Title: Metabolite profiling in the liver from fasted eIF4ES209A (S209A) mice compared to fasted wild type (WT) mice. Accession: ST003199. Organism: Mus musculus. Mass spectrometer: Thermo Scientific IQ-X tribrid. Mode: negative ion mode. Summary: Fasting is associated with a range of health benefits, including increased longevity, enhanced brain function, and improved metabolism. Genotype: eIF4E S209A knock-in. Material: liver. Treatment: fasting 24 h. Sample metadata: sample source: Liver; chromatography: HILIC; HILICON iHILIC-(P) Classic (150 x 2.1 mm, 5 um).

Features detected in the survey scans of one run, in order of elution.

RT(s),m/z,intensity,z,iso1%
125,206.049,4.3e4,-,-
125,213.017,4.0e4,-,-
125,325.119,3.3e4,-,-
125,83.014,3.2e4,-,-
125,146.082,2.6e4,-,-
125,330.168,2.5e4,-,-
125,211.149,2.4e4,-,-
125,200.129,2.4e4,-,-
125,226.108,2.3e4,-,-
125,684.886,2.3e4,-,-
125,229.108,2.0e4,-,-
125,84.009,1.8e4,-,-
125,756.555,1.7e4,-,-
125,171.006,1.2e4,-,-
125,72.993,1.2e4,-,-
126,587.307,9.5e4,1,31
126,195.098,8.4e4,3,41
126,676.348,6.7e4,1,52
126,153.067,5.4e4,-,-
126,234.080,5.2e4,-,-
126,464.302,4.9e4,-,-
126,293.652,4.9e4,2,62
126,295.119,4.6e4,-,-
126,202.054,4.0e4,-,-
126,422.718,3.4e4,-,-
126,425.231,3.3e4,-,-
126,391.209,2.9e4,-,-
126,167.071,2.7e4,-,-
126,263.130,2.6e4,-,-
128,174.023,1.6e5,1,14
128,101.024,1.2e5,-,-
128,330.138,1.1e5,-,-
128,218.049,1.1e5,-,-
128,403.197,9.7e4,-,-
128,157.087,9.3e4,-,-
128,179.571,8.2e4,-,-
128,201.095,8.0e4,-,-
128,130.033,6.1e4,-,-
128,162.023,5.6e4,-,-
128,360.149,5.4e4,-,-
